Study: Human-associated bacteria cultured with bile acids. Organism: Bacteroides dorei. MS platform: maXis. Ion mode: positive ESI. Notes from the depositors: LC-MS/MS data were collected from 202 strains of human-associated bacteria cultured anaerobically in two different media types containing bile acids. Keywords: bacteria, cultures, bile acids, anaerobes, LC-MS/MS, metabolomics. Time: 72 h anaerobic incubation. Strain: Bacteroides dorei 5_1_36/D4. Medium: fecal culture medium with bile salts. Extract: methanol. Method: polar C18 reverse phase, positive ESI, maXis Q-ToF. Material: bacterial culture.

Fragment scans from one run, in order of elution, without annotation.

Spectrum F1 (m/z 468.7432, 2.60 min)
86.0965;14 110.0718;43 116.0722;16
127.0871;15 142.0856;14 187.1073;100
215.1014;22 223.1563;15 244.0927;12
251.1512;26

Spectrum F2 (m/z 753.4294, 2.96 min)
169.1329;89 197.1301;52 229.1567;70
230.1148;36 258.1086;100 409.2126;39
624.8688;33 625.3813;48 744.9282;50
753.4285;56

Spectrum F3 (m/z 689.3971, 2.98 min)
149.0145;16 213.1220;28 229.1545;100
262.1578;19 280.1633;21 326.1627;19
478.2692;24 536.6174;20 687.3848;18
689.3955;28

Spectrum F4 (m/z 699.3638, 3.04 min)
211.1455;17 213.1301;18 312.6650;13
409.2085;14 429.4454;13 498.6721;13
509.2072;13 579.3312;15 599.3132;14
699.3618;100

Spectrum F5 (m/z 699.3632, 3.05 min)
116.0708;19 213.1246;13 299.1364;14
338.1322;14 395.2314;12 533.5261;14
559.6896;18 579.3223;14 650.8496;14
699.3633;100

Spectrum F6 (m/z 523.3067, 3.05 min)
84.0466;13 110.0706;18 229.1546;100
312.0661;11 338.9907;11 376.1852;11
455.4767;12 459.1866;12 466.2412;16
494.2307;25

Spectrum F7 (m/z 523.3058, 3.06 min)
86.0649;20 110.0700;25 120.0811;30
229.1564;100 230.1606;20 246.0071;17
251.1604;17 340.1966;20 353.1779;20
452.1367;17

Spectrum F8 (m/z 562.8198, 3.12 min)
171.1481;22 199.1449;42 245.1126;100
312.1987;11 342.1852;19 343.2110;11
361.9700;11 377.2420;14 429.2872;11
455.2697;27

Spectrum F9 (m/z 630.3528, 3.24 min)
183.1520;10 187.1066;26 229.1559;100
230.1606;8 251.1512;11 461.2886;12
508.1583;9 537.8483;8 560.2599;8
607.3417;8

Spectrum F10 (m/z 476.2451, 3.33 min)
157.0591;11 171.1188;9 185.9340;16
286.1234;10 297.1451;10 306.9810;10
324.8946;10 386.2307;12 459.2309;12
476.2518;100

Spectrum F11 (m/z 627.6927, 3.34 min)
86.0963;13 136.0720;12 215.1064;18
226.1626;13 229.1554;63 231.1726;24
366.1672;17 522.1063;14 569.0909;13
624.0300;100

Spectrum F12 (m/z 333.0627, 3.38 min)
84.9610;11 121.0295;11 130.0664;29
156.0099;15 185.9375;11 229.1431;11
240.0134;11 256.0011;11 268.1006;11
333.0607;100

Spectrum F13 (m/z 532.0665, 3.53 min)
182.0277;100 183.0307;44 243.0952;15
246.9798;19 259.1498;15 305.0829;16
317.0356;15 326.6634;19 383.0425;17
530.0535;19

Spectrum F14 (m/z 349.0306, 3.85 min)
94.0656;10 126.0355;7 136.0240;6
182.0264;100 183.0285;7 200.0371;6
233.0214;18 247.0546;15 277.0044;8
349.0301;39

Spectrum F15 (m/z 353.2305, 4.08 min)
84.0791;17 159.0641;14 171.0817;11
217.1213;11 228.9916;11 237.1587;13
238.8798;10 245.1153;12 266.0774;12
353.2306;100

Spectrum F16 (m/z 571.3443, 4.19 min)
240.8554;9 245.1541;16 315.8619;8
316.9691;12 320.3994;8 355.2641;100
356.2726;28 373.2755;27 374.2758;23
435.9811;8

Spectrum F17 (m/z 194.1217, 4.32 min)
82.9455;8 91.0536;11 107.0499;81
118.9212;7 131.9098;13 131.9532;9
135.0449;100 136.0479;9 162.8983;7
170.9132;15

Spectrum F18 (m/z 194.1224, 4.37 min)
82.0662;9 98.9629;7 104.9422;6
107.0494;65 135.0447;100 136.1007;6
162.9032;7 171.0354;8 178.9222;7
188.9484;6

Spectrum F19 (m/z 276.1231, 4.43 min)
88.0760;10 99.9872;7 102.0917;8
106.0878;9 256.2617;20 274.2751;100

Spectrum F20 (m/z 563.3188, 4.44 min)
224.9223;11 225.9677;12 270.8250;10
343.0249;10 356.4197;15 429.2623;13
457.4725;10 471.9429;13 481.2458;14
563.3169;100

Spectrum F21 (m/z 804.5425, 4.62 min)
120.0867;9 127.0875;10 155.0839;10
193.0140;10 290.1826;10 372.8648;9
461.0529;12 546.6087;11 738.9470;11
804.5398;100

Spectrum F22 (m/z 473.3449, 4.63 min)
84.9609;12 127.0509;11 241.8747;13
255.9954;17 263.0732;14 307.1280;13
338.9067;11 359.0388;11 409.8466;13
473.3427;100

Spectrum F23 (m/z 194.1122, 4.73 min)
106.0642;17 107.0498;100 118.9248;10
131.9545;11 135.0429;88 149.9654;12
152.9056;11 154.0750;11 163.0427;11
188.9243;14

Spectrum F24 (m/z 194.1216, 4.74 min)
92.9050;8 107.0497;73 108.0516;7
111.9482;8 114.9566;7 131.0021;6
135.0451;100 145.9708;7 168.9218;8
170.9128;14

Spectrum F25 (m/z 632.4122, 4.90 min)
337.2505;4 355.2643;100 356.2667;35
357.2686;6 373.2764;23 374.2800;6
431.2754;9 447.2434;13 465.2516;24
466.2542;6

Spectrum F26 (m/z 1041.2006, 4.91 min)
355.2638;48 373.2749;70 374.2775;21
632.4139;100 632.9128;86 633.4160;40
817.5878;28 818.5887;16 855.5301;85
856.5328;48

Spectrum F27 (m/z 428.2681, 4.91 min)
199.1530;4 227.1803;6 245.1533;9
337.2515;4 355.2643;100 356.2666;30
357.2702;4 373.2706;6 411.2246;5

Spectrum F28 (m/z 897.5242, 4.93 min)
355.2648;13 431.2725;12 453.2564;10
454.2601;6 465.2449;5 489.2366;100
490.2420;25 491.2329;28 492.2327;7
861.5301;6

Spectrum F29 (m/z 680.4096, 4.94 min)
337.2518;8 355.2622;100 356.2691;27
373.2738;35 374.2806;14 447.2437;11
465.2548;21 538.5143;15 545.2159;8
632.9093;8

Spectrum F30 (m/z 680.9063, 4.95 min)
319.2462;12 355.2638;100 356.2700;15
373.2749;32 374.2761;13 447.2374;13
465.2540;24 538.5235;20 539.5207;7
545.2225;11

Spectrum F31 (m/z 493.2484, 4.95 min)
294.1805;9 429.2301;21 431.2762;36
432.2823;14 438.2404;9 447.2410;69
448.2520;18 465.2505;100 466.2563;39
483.2613;12

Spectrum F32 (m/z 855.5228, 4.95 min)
414.2945;19 431.2818;10 432.2776;9
447.2423;30 448.2415;16 465.2538;51
466.2562;8 483.2699;13 778.3588;7
855.5296;100

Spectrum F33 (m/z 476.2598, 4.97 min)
147.1147;15 187.1481;15 213.1645;17
337.2578;21 355.2649;100 356.2669;52
432.2814;16 447.2399;47 465.2499;40
466.2513;22

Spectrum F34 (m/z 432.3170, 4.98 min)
97.1030;45 148.0678;53 196.9972;52
215.1776;67 243.2112;49 288.1628;48
355.2588;64 356.2707;49 407.1785;62
413.2580;100

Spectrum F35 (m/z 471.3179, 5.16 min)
113.0252;10 159.9954;12 218.9642;12
268.0180;12 311.8161;11 328.8396;11
364.1169;14 399.2977;11 417.9610;12
471.3203;100

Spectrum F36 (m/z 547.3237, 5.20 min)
128.9978;12 184.0723;14 218.9631;12
284.9751;13 320.0853;12 330.8261;12
385.2817;15 414.8365;12 494.0084;13
547.3226;100

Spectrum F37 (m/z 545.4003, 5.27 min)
86.9579;10 107.9687;11 267.1722;10
371.8916;12 392.0045;10 401.0195;13
416.1409;12 457.7828;12 490.7164;9
545.4018;100

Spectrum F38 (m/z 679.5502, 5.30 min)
270.2828;10 294.2809;14 323.9223;9
361.8911;10 420.9821;11 520.4924;11
525.0359;11 538.5190;100 539.5238;37
570.3604;11

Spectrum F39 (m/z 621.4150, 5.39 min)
331.9550;14 393.9690;21 413.9795;9
415.9716;10 455.9880;12 475.9942;25
477.9875;32 540.0049;100 541.0102;17
558.0186;36

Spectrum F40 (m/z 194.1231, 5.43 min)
79.0533;5 84.9609;5 93.0420;6
93.0689;5 96.9442;6 107.0504;18
124.1102;7 135.0443;100 152.9536;5
178.1107;6

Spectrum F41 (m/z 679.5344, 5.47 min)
123.1174;11 312.2961;23 326.3122;11
365.9138;10 388.8382;11 520.5023;11
529.9247;10 538.5240;100 539.5294;20
557.0045;10

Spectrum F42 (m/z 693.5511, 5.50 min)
326.3202;15 327.3092;18 329.0414;11
338.9076;12 372.9555;10 410.7711;13
437.2042;10 535.5621;11 552.5339;100
553.5386;62

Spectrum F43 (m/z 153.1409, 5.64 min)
90.9016;8 93.0460;8 96.0824;18
100.0736;9 100.9426;8 111.0956;8
124.0904;10 125.1065;16 130.9669;17
153.1386;100

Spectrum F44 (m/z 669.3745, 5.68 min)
243.0309;6 263.0043;6 311.2199;9
412.2151;6 511.2516;6 533.7444;7
588.0314;6 597.2968;6 597.3295;9
669.3765;100

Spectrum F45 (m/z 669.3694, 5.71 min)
99.9848;12 257.0387;14 258.0377;14
329.0621;13 340.1099;14 430.7116;12
434.6908;12 538.8411;13 558.0250;13
669.3684;100

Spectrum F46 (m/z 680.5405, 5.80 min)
296.2483;8 312.2899;24 341.0506;8
520.5082;11 521.5162;18 522.8561;8
538.5193;100 538.7745;8 539.5227;48
540.5210;10

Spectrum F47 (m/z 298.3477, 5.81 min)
84.9587;6 96.9626;4 155.0436;4
168.9430;4 186.2237;60 214.2525;4
254.1611;4 265.2461;4 267.9834;4
298.3459;100

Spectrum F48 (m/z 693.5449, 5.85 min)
184.0778;6 264.2659;6 266.2873;9
308.2941;9 326.3039;16 327.3085;7
535.5237;16 552.5347;100 553.5397;39
554.5375;9

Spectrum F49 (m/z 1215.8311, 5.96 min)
431.2578;5 823.5386;100 824.5430;50
825.5451;15 829.5612;6

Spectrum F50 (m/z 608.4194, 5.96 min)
339.2702;5 357.2789;100 358.2829;21
412.2719;4 431.2433;11 432.2476;4
449.2584;25 450.2576;7 467.2674;12
468.2632;5

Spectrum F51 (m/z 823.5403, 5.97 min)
357.2770;17 431.2718;9 432.2626;10
437.2064;19 437.2664;20 449.2597;57
467.2670;20 468.2841;10 627.4045;12
823.5374;100

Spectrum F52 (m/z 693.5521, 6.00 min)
184.0784;7 308.2965;9 326.3006;10
327.3089;5 415.2771;20 416.2939;6
534.5170;5 552.5395;100 553.5345;47
554.5517;8

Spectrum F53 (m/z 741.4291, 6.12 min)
80.0524;5 99.0816;8 283.9776;5
558.4912;6 559.4830;6 563.0290;5
612.8350;6 669.3586;9 737.5029;7
741.4307;100

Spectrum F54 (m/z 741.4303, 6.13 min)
264.2697;20 401.3122;12 558.4843;25
632.7683;12 682.4832;36 737.4924;18
737.5302;15 738.5158;11 739.5150;14
741.4320;100

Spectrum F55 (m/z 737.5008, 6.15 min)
84.9636;11 184.0751;15 242.0874;12
373.2146;14 476.2703;11 530.2461;12
534.6221;11 607.9609;11 694.4699;11
737.4985;100

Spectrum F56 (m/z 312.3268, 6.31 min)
99.0823;9 141.0011;9 151.0786;11
165.9707;8 168.9109;9 177.1659;10
207.9997;12 227.1766;9 239.0627;9
312.3247;100

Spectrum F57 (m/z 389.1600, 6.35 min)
211.0247;24 229.0358;58 243.9990;11
247.0464;100 248.0487;16 249.0400;15
269.0385;20 287.0598;87 305.0723;30
323.0728;59

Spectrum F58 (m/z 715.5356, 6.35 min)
184.0744;100 348.2863;5 574.5173;11
575.5154;9 672.4982;16 673.4965;4
715.5394;11

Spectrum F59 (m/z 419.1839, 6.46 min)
146.9817;12 149.0234;9 184.0698;18
216.0379;10 221.0591;28 291.0674;9
317.7191;9 321.1557;15 353.1786;13
419.1826;100

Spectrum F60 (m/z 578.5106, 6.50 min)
115.9664;6 179.0675;4 184.0703;7
218.0811;4 341.0853;4 421.2672;5
463.0713;5 490.3157;5 575.5319;18
578.5128;100

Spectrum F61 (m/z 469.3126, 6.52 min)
95.0871;10 153.0211;16 171.0314;10
175.1162;18 290.8853;13 350.2675;9
397.2538;14 398.2606;13 431.1815;9
469.3155;100

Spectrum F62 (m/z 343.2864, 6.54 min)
86.0978;9 88.0771;9 97.1006;8
124.9494;7 183.0141;7 184.0727;100
186.0846;8 264.2677;21 265.2708;14
268.2610;7

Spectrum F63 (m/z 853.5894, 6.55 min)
184.0771;16 317.2067;11 578.5071;16
670.6086;19 671.6126;7 737.5200;15
738.5205;7 760.4889;12 794.6055;18
853.5840;100

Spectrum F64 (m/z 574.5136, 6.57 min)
184.0703;5 264.2707;6 301.1405;6
334.2752;11 360.0886;5 371.7439;6
379.2407;6 447.7766;5 527.5233;5
574.5163;100

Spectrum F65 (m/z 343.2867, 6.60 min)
125.0005;7 151.1107;7 167.8280;6
184.0739;100 185.0795;16 232.1326;8
264.2692;64 265.2669;9 284.2984;6
341.2736;16

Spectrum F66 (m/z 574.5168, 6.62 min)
169.0401;5 266.8292;5 275.8350;4
339.1565;4 352.3564;6 403.1241;5
515.3831;5 531.4030;5 543.3942;5
574.5152;100

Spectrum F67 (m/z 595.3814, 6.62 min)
95.0876;7 143.1226;6 307.9820;6
331.1650;9 347.9561;7 377.2769;8
394.2385;7 592.3450;7 593.3381;12
595.3786;100

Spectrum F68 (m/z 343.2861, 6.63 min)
86.0969;16 124.9989;10 184.0731;100
264.2697;67 265.2732;17 341.2676;19

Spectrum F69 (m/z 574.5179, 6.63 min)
99.0857;5 171.0606;4 184.0709;4
232.1825;4 262.2495;7 396.7665;4
418.3304;4 445.2672;5 571.5599;4
574.5182;100

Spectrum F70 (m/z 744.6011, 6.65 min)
184.0740;65 252.2726;30 264.2690;100
265.2641;16 534.5222;19 546.5243;29
558.4934;34 564.5330;24 682.4808;33
683.4852;16

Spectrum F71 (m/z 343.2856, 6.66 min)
86.0967;7 95.0871;4 125.0009;9
184.0731;100 185.0786;12 264.2686;43
265.2756;9 341.2355;5 341.2643;13

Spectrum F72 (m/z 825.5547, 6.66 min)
146.9816;6 184.0730;100 206.0499;6
264.2675;7 288.9798;5 303.9818;5
305.9805;48 306.9847;17 307.9807;13
825.5575;87

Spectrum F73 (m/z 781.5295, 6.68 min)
184.0712;13 264.2772;4 296.2597;3
542.4897;9 550.5755;3 666.4780;10
667.4808;7 725.5536;12 743.9802;3
781.5304;100

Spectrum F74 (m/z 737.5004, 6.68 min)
125.0024;5 184.0734;96 185.0773;5
185.9906;9 558.4873;4 559.4810;4
682.4918;4 737.5064;100

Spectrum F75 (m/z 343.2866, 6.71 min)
86.0970;10 96.0810;5 125.0002;11
184.0739;100 185.0807;10 264.2689;67
265.2729;17 341.2664;29

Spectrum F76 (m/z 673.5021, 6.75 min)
83.0875;12 164.0102;8 184.0740;100
264.2698;8 311.2574;9 319.2279;32
445.2972;11 585.4534;23 586.4533;11
673.5027;93

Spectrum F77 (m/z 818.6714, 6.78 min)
184.0729;100 185.0784;4 265.2539;4
282.2784;24 300.2855;7 301.2969;5
620.6017;5 638.6088;30 639.6097;6
656.6298;5

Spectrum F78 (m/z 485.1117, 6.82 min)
119.0861;37 168.0810;39 193.0889;41
259.1711;44 264.2631;41 299.0709;32
369.2460;31 452.2997;29 483.3990;29
485.1096;100

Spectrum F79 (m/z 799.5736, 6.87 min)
86.0979;6 184.0739;100 185.0769;7
264.2700;12 283.9965;9 355.2627;38
356.2700;6 737.5140;7 796.6328;7
797.6096;6

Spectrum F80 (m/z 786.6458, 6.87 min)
184.0743;97 252.2677;21 264.2697;100
265.2743;21 282.2811;10 542.4896;11
576.5713;14 588.5699;26 606.5796;10
667.4849;9

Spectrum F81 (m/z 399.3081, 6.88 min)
86.0963;4 125.0025;5 166.0648;3
184.0739;32 221.0826;3 252.2696;4
264.2649;4 298.2735;18 389.2256;3
399.3083;100

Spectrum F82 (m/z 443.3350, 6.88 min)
135.1135;4 167.1443;4 184.0284;4
187.0241;5 215.9571;5 268.0483;4
340.2877;7 403.0871;5 441.3903;5
443.3336;100

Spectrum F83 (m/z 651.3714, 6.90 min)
211.2069;14 264.2696;13 285.2433;68
286.2479;14 335.1916;12 509.4559;72
510.4550;28 595.3195;12 648.4958;12
651.3696;100

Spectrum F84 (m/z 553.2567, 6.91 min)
264.2687;18 265.2701;5 268.2656;4
282.2763;3 284.2973;3 419.1836;3
550.6255;5 551.3418;3 551.6254;7
553.2559;100

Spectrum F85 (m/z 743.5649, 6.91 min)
184.0751;3 264.2661;3 558.4849;4
559.4915;3 601.5200;2 682.4742;4
683.4696;2 739.5479;3 741.5377;2
743.5634;100

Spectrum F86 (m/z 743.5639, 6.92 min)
86.0988;1 145.1227;1 184.0739;3
558.4844;3 682.4709;2 739.5601;2
740.5508;1 741.5233;1 741.5629;1
743.5648;100

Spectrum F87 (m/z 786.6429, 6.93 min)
184.0741;53 250.2531;10 252.2680;20
264.2693;100 265.2712;20 282.2770;12
588.5734;36 589.5737;16 606.5804;9
607.5847;8

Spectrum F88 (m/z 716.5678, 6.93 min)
184.0737;100 252.2693;11 264.2693;56
265.2715;18 282.2784;9 518.4929;13
536.5040;9 574.5145;13 575.5132;8
672.4928;12

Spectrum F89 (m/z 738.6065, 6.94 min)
124.9391;11 145.1238;32 184.0742;100
185.0743;15 558.4954;20 559.4846;22
576.5104;12 682.4698;15 735.4783;11
735.5375;13

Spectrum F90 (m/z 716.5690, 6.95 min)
184.0738;100 252.2693;24 264.2691;100
265.2726;18 282.2801;13 518.4930;25
519.4967;14 536.5060;10 574.5168;13
672.4958;12

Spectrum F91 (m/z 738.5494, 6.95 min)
145.1213;4 184.0746;21 185.0754;2
558.4836;7 559.4929;2 682.4729;3
683.4736;2 735.4785;2 735.5227;2
738.5490;100
